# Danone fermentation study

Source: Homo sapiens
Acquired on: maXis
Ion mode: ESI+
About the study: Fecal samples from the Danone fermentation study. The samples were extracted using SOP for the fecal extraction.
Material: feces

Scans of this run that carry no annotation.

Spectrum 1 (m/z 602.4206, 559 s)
81.0314 52,
99.0800 41,
117.0905 97,
186.1228 44,
244.1689 36,
247.8299 62,
267.1781 37,
273.1850 37,
389.2477 45,
409.2711 46,
447.2939 100,
467.3108 44,
505.3367 53,
600.5838 53

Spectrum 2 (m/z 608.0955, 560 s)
81.0297 78,
117.0922 94,
215.1453 44,
247.8266 64,
273.1837 49,
286.8630 48,
302.2060 53,
380.2532 50,
389.2495 100,
438.2828 67,
447.2884 46,
505.3312 83,
563.3764 64,
605.4202 44

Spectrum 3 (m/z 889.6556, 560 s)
99.0800 66,
117.0904 100,
175.1325 84,
244.1660 66,
273.1877 84,
302.2080 63,
331.2274 55,
447.2914 57,
505.3372 85,
563.3767 62,
621.4197 84,
679.4620 66,
737.5012 55,
887.6042 78

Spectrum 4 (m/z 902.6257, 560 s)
273.1906 1,
389.2528 1,
447.2942 2,
505.3357 2,
563.3762 2,
621.4184 2,
679.4600 3,
737.5011 3,
795.5455 2,
853.5911 2,
899.6496 2,
900.1494 15,
900.6505 15,
902.6260 100

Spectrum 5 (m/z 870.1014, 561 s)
87.0440 70,
459.2230 30,
460.2202 17,
461.2426 15,
533.2522 100,
534.2593 32,
592.2678 52,
593.2759 95,
594.2780 58,
849.5717 57,
850.0857 42,
866.0860 16,
868.1146 18,
870.0948 74

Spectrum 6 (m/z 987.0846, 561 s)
901.6194 4,
902.1160 2,
902.6250 100,
903.1280 96,
903.6286 51,
904.1364 20,
904.6533 7,
905.1239 4

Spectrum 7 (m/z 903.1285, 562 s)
99.0803 1,
117.0909 1,
447.2950 2,
505.3356 2,
563.3788 2,
621.4200 2,
679.4623 2,
737.5014 3,
795.5458 2,
853.5849 2,
900.1473 15,
900.6531 15,
901.1514 9,
903.1274 100

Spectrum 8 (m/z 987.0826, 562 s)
901.6306 2,
902.1017 4,
902.5317 4,
902.6279 100,
903.1270 82,
903.6328 60,
904.1290 21,
904.6448 7,
905.1376 3

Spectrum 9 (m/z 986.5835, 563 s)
901.6266 4,
902.1204 3,
902.6223 80,
903.1279 100,
903.6287 55,
904.1300 18,
904.6382 8,
905.1306 3

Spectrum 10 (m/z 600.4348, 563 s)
81.0315 58,
117.0897 79,
175.1317 79,
244.1634 81,
247.8316 95,
248.1693 49,
267.1790 100,
273.1849 57,
389.2533 54,
409.2682 64,
438.2924 70,
438.7966 47,
447.2936 90,
496.3311 47

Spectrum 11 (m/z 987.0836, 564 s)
337.1036 5,
901.6400 4,
902.4877 2,
902.6293 100,
903.1272 94,
903.5618 5,
903.6301 61,
904.1292 22,
904.6360 9,
905.1466 3

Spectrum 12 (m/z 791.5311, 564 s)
81.0309 13,
87.0441 30,
157.1216 18,
190.9024 20,
244.1404 14,
262.2031 20,
407.3034 19,
446.2368 14,
748.4946 15,
787.5503 15,
788.5474 29,
789.0641 39,
789.5697 33,
791.5333 100

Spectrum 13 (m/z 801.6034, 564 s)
87.0443 9,
117.0909 15,
157.1219 17,
330.2216 7,
337.1120 9,
365.1412 8,
372.2452 8,
458.9449 8,
463.1014 7,
751.5154 7,
775.5417 8,
797.8661 11,
799.5391 9,
801.6125 100

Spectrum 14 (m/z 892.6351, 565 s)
117.0909 100,
175.1325 69,
215.1452 51,
233.1739 46,
244.1672 71,
273.1859 59,
302.2070 51,
389.2567 57,
505.3354 57,
563.3766 71,
621.4187 61,
679.4600 57,
737.5000 50,
853.5873 44

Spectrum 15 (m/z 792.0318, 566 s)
87.0420 9,
99.0819 24,
157.1238 22,
175.1352 7,
177.1164 7,
206.1399 8,
215.1600 7,
227.2064 14,
337.1124 8,
769.0179 11,
789.0558 20,
789.5510 29,
790.0562 18,
792.0386 100

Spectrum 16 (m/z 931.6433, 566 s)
87.0411 6,
101.0659 4,
115.0728 5,
117.0927 10,
186.1310 5,
233.1745 5,
505.3338 5,
621.4174 5,
679.4554 5,
928.1573 4,
928.6503 7,
929.1671 18,
929.6895 14,
931.6432 100

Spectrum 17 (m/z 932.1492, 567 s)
87.0428 3,
117.0891 5,
233.1769 3,
505.3311 3,
563.3793 3,
679.4609 3,
737.5108 3,
795.5493 4,
928.1378 3,
929.1542 14,
929.6647 13,
930.1697 9,
930.6341 19,
932.1476 100

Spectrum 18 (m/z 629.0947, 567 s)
87.0419 5,
117.0914 7,
175.1339 6,
190.9058 6,
302.2083 9,
313.1939 5,
319.3159 6,
331.2051 5,
545.3667 5,
621.4149 6,
626.6029 14,
627.1191 5,
627.5945 10,
629.0945 100

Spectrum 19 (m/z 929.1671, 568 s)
81.0308 18,
117.0908 17,
234.1781 18,
337.1014 20,
505.3319 20,
563.3664 24,
621.4273 21,
679.4750 28,
737.5042 19,
738.4975 17,
795.5425 19,
796.5387 23,
844.0492 16,
929.1630 100

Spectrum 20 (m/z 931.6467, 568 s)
117.0900 4,
175.1332 2,
447.2960 2,
505.3345 2,
563.3726 3,
679.4630 4,
737.5041 2,
795.5480 3,
927.6697 2,
928.1490 3,
928.6619 5,
929.1737 22,
929.6718 24,
931.6445 100

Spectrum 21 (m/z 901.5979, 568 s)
87.0435 8,
99.0814 5,
175.1356 3,
563.3760 4,
564.3851 3,
621.4239 4,
737.4917 4,
841.5840 3,
853.5985 4,
878.6022 4,
879.1003 6,
899.1197 19,
899.6226 21,
901.5990 100

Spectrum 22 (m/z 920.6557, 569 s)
115.0746 37,
117.0907 100,
175.1314 59,
233.1741 41,
244.1681 41,
273.1859 58,
302.2098 70,
447.2939 44,
505.3367 44,
677.9790 41,
679.4529 37,
789.9860 74,
916.6232 59,
917.1198 50

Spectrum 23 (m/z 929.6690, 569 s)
117.0902 19,
175.1330 16,
389.2508 18,
447.2947 13,
505.3366 17,
563.3762 19,
621.4241 15,
679.4653 38,
680.4661 12,
737.5034 32,
795.5461 13,
796.5464 11,
927.6840 12,
929.6693 100

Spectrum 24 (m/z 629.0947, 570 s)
99.0816 3,
117.0901 5,
175.1318 4,
186.1248 3,
267.1778 6,
273.1869 3,
389.2543 3,
409.2620 3,
505.3366 4,
563.3774 3,
621.4250 5,
626.6021 4,
627.4415 3,
629.0953 100

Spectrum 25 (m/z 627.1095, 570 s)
117.0920 100,
175.1339 42,
186.1230 44,
215.1419 46,
244.1684 49,
247.8298 67,
267.1747 45,
273.1835 54,
305.8752 60,
438.2878 40,
447.2928 46,
505.3418 53,
563.3773 72,
621.4129 67

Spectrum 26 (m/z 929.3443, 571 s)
117.1127 10,
175.1666 9,
447.3748 7,
505.4342 15,
563.4873 11,
621.5421 10,
679.5927 12,
737.6400 13,
795.6934 14,
796.7046 9,
853.7515 7,
926.8724 8,
927.3661 8,
929.3445 100

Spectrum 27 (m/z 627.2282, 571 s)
117.1141 100,
215.1864 60,
233.2178 74,
244.2118 79,
267.2298 70,
305.9278 58,
331.2773 54,
389.3318 68,
409.3485 95,
438.3787 63,
447.3784 66,
505.4325 69,
563.4862 74,
621.5346 94

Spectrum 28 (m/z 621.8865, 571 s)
81.0466 56,
99.0976 52,
115.0966 51,
117.1118 100,
175.1664 76,
233.2204 48,
247.8783 89,
267.2318 62,
389.3267 78,
438.3711 52,
447.3778 55,
505.4363 57,
619.4873 64,
619.5250 51

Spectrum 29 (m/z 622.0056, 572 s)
81.0614 64,
117.1345 100,
175.1985 50,
186.1923 47,
247.9260 89,
248.2582 49,
267.2791 76,
380.3905 73,
409.4207 62,
447.4610 79,
496.5167 56,
505.5280 83,
563.5933 52,
619.6008 91

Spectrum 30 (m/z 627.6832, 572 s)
81.0621 47,
117.1353 100,
175.2007 62,
215.2259 59,
233.2649 48,
247.9243 52,
267.2778 63,
305.9897 56,
389.4015 59,
438.9580 50,
447.4641 83,
563.5923 48,
621.6500 58,
627.6790 48

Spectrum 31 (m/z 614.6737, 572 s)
99.1178 24,
108.1259 100,
115.1178 22,
117.1352 71,
137.1579 32,
175.1992 48,
186.1946 25,
215.2377 48,
233.2633 39,
389.4072 23,
505.5222 28,
563.5863 23,
611.6287 24,
612.1263 26

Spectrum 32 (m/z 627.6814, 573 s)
117.1359 74,
186.1950 79,
215.2271 63,
247.9238 100,
248.2589 72,
267.2795 97,
273.2889 60,
286.9693 56,
389.3996 66,
409.4188 60,
447.4622 92,
505.5225 56,
563.5913 56,
621.6543 100

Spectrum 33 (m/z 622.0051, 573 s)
81.0621 71,
99.1179 52,
117.1340 96,
175.2018 64,
186.1952 62,
233.2610 51,
247.9253 64,
267.2788 61,
302.3235 63,
389.4000 69,
438.4539 69,
447.4637 100,
467.4878 71,
619.6074 72

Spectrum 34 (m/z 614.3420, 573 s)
87.0774 45,
99.1177 42,
108.1263 99,
117.1354 100,
137.1585 45,
166.1895 49,
175.1982 56,
186.1942 47,
195.2218 39,
195.8799 42,
215.2348 37,
233.2637 37,
389.4016 45,
447.4590 37

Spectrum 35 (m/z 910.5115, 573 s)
87.0774 33,
101.1341 37,
115.1191 25,
117.1350 100,
137.1585 33,
157.1815 24,
175.2009 82,
204.2339 23,
233.2637 82,
262.2976 27,
291.3292 34,
320.3605 19,
349.3925 22,
407.4552 24

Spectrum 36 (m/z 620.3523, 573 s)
81.0618 100,
99.1185 59,
117.1338 98,
175.1985 58,
186.1963 61,
233.2614 54,
244.2574 69,
247.9263 56,
267.2788 57,
273.2932 61,
302.3239 83,
389.3982 69,
438.4557 73,
447.4583 72

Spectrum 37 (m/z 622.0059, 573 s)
81.0617 47,
99.1183 60,
117.1355 100,
186.1956 48,
244.2595 68,
247.9258 70,
267.2796 70,
389.4006 74,
409.4203 43,
409.9277 43,
447.4659 49,
467.4900 47,
505.5281 49,
619.6080 67

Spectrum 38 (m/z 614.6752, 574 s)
81.0617 53,
87.0759 35,
99.1167 31,
108.1270 61,
115.1188 31,
117.1354 86,
137.1592 100,
157.1821 32,
166.1902 66,
175.1989 78,
215.2300 56,
233.2605 48,
447.4644 52,
505.5308 36

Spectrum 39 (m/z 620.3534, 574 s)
81.0616 55,
99.1188 58,
117.1349 75,
186.1946 50,
244.2566 53,
247.9239 58,
267.2789 55,
302.3263 48,
380.3920 67,
389.3993 65,
438.4558 53,
447.4626 100,
467.4875 72,
505.5214 73

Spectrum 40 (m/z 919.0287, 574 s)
101.1342 44,
117.1355 100,
175.1989 69,
215.2277 43,
244.2587 60,
273.2915 63,
302.3245 44,
447.4640 48,
505.5289 52,
563.5916 48,
621.6543 43,
679.7198 42,
916.9697 61,
917.4720 74

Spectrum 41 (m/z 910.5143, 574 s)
87.0770 34,
101.1341 57,
108.1278 31,
115.1192 58,
117.1349 92,
157.1814 43,
159.1989 42,
175.1991 100,
204.2324 31,
233.2626 88,
262.2988 31,
291.3291 66,
320.3621 35,
349.3910 46

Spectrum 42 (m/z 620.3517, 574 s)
99.1172 58,
117.1348 85,
215.2271 57,
247.9227 69,
267.2807 65,
273.2909 51,
302.3193 57,
380.3909 55,
389.3971 71,
409.4247 96,
438.4513 62,
447.4634 100,
505.5251 78,
563.5920 64

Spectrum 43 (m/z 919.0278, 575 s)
99.1174 58,
117.1353 92,
175.1988 100,
244.2583 73,
273.2922 99,
302.3223 60,
505.5276 60,
563.5919 61,
621.6522 62,
679.7206 85,
737.7837 66,
795.8416 75,
916.9703 73,
917.4738 62

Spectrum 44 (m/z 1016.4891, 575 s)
337.2269 2,
930.9841 2,
931.4976 4,
931.9991 100,
932.5033 93,
932.9997 46,
933.3973 2,
933.5048 26,
934.0129 8,
934.5125 2,
1014.0974 2

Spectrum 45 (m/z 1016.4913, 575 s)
931.4709 4,
931.8681 2,
931.9993 88,
932.5018 100,
932.9303 4,
933.0026 57,
933.5080 24,
934.0064 8

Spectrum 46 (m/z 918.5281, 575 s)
99.1177 54,
117.1348 79,
175.1987 75,
215.2280 71,
233.2648 55,
273.2910 100,
447.4631 63,
505.5274 63,
563.5933 61,
621.6523 77,
679.7200 77,
737.7853 66,
795.8477 68,
916.9689 67

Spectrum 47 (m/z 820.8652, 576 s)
87.0788 7,
99.1170 7,
115.1133 7,
233.2606 7,
337.2313 15,
764.4867 9,
764.8293 16,
765.1506 17,
765.8294 7,
798.3542 8,
817.8154 8,
818.3952 25,
818.8926 24,
820.8574 100

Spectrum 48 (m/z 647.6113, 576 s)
99.1131 3,
216.0176 2,
248.1947 3,
255.0525 3,
337.1848 3,
337.2315 100,
338.2374 9,
628.9897 3,
629.3345 5,
647.6047 18

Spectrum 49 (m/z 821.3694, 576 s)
117.1358 11,
157.1839 6,
177.1788 5,
233.2641 11,
337.2346 12,
764.4832 7,
764.8024 5,
765.1443 7,
798.3596 5,
798.8795 6,
818.3911 26,
818.8872 27,
819.3789 12,
821.3710 100

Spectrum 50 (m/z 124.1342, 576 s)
123.0921 3,
123.1212 5,
123.1387 35,
124.0115 2,
124.0830 6,
124.1006 4,
124.1341 100,
124.1640 4

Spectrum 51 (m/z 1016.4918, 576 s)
930.9924 5,
931.4941 4,
932.0001 83,
932.5031 100,
932.8900 2,
933.0082 41,
933.5101 22,
934.0132 8,
934.5063 3,
1012.5534 3

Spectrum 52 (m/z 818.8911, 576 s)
157.1771 19,
159.1951 17,
233.2628 46,
337.2383 36,
764.8171 38,
797.8661 23,
798.8560 19,
814.8537 90,
815.3455 100,
815.8660 62,
816.3651 42,
816.8854 28,
816.9335 26,
818.8836 91

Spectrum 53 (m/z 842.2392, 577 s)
101.1364 12,
117.1354 17,
175.2011 14,
337.2233 23,
670.7299 14,
737.7802 15,
757.8079 11,
783.4991 25,
783.8557 12,
784.1785 14,
839.8970 12,
840.2438 17,
840.5878 20,
842.2426 100

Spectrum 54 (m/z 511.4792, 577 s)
101.1325 6,
105.0729 4,
115.1164 5,
123.1627 6,
142.9920 100,
144.9877 5,
365.2809 4,
383.3377 5,
467.5503 7,
508.1684 5,
508.7770 25,
509.7429 7,
509.7887 19,
511.4778 12

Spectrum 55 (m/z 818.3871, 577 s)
157.1832 18,
233.2602 20,
337.2344 18,
383.4109 15,
764.4839 16,
768.8229 17,
798.3672 28,
798.8424 21,
814.8466 93,
815.3461 84,
815.8663 100,
816.3780 66,
816.8684 22,
818.3787 60

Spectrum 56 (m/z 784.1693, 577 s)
87.0766 17,
229.2304 11,
371.8965 7,
403.0984 7,
445.3972 10,
627.1499 7,
642.1826 8,
699.2112 7,
781.5118 16,
781.6564 9,
781.8412 32,
782.1739 21,
782.5090 22,
784.1730 100

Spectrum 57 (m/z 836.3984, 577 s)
81.0995 12,
99.1173 13,
117.1351 40,
175.2024 15,
233.2611 13,
305.9839 14,
337.2261 11,
389.4009 12,
438.4496 19,
783.8205 29,
795.8447 12,
833.4140 13,
833.9188 23,
836.3986 100

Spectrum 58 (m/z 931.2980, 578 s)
87.0610 9,
389.3289 7,
447.3844 14,
505.4310 10,
563.4855 14,
621.5366 13,
679.5911 17,
737.6423 12,
795.6922 12,
853.7483 10,
928.3242 23,
928.8164 22,
929.3433 100,
931.2983 76

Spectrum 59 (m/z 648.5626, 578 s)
175.1685 2,
255.0113 3,
313.2574 3,
337.1696 100,
338.1727 12,
447.3827 3,
646.5156 3,
646.5549 5,
647.0571 3,
648.5642 21

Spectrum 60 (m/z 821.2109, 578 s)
117.1123 8,
157.1511 12,
190.9364 6,
235.2047 12,
264.2312 9,
337.1684 12,
764.6785 15,
765.0215 7,
797.6970 10,
817.6840 7,
818.2313 25,
818.7407 27,
819.2286 13,
821.2118 100
